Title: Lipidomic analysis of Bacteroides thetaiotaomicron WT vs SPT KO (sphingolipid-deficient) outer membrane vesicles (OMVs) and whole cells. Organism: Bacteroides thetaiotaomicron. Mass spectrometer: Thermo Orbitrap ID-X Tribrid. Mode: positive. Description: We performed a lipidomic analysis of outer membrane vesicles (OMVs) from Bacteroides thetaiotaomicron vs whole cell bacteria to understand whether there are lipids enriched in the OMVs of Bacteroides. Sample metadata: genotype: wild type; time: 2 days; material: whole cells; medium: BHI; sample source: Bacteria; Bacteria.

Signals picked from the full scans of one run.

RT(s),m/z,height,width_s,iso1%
268,498.400,1.1e5,3,-
268,410.348,1.1e5,3,23
268,424.183,8.4e4,3,-
268,366.321,8.1e4,3,-
268,697.354,7.7e4,2,-
269,371.163,4.4e5,3,23
269,429.198,3.2e5,2,23
269,349.181,3.2e5,2,16
269,433.133,2.9e5,3,26
269,397.172,2.7e5,3,15
269,501.121,2.1e5,3,27
269,447.149,2.0e5,3,20
269,515.136,1.8e5,3,20
269,577.107,1.6e5,2,27
269,713.319,1.5e5,2,39
269,708.364,1.5e5,2,39
269,457.193,1.3e5,3,-
269,415.183,1.3e5,2,-
269,527.130,1.2e5,3,-
269,681.065,1.0e5,3,-
269,439.150,9.8e4,3,-
269,619.095,9.1e4,2,23
269,591.122,8.7e4,2,-
269,462.237,8.4e4,7,-
269,425.167,8.1e4,2,-
269,613.078,8.0e4,3,-
269,719.336,7.6e4,2,-
269,443.305,7.6e4,2,-
269,266.248,3.5e5,2,14
269,894.486,2.0e5,4,60
269,400.379,1.3e5,3,-
269,605.079,1.1e5,3,-
269,465.159,1.0e5,3,30
269,563.091,9.7e4,3,21
269,583.124,9.5e4,3,-
269,456.209,8.2e4,3,-
269,313.274,2.0e5,4,-
269,456.260,1.2e5,4,23
270,228.232,3.0e5,3,18
270,480.335,1.2e5,3,54
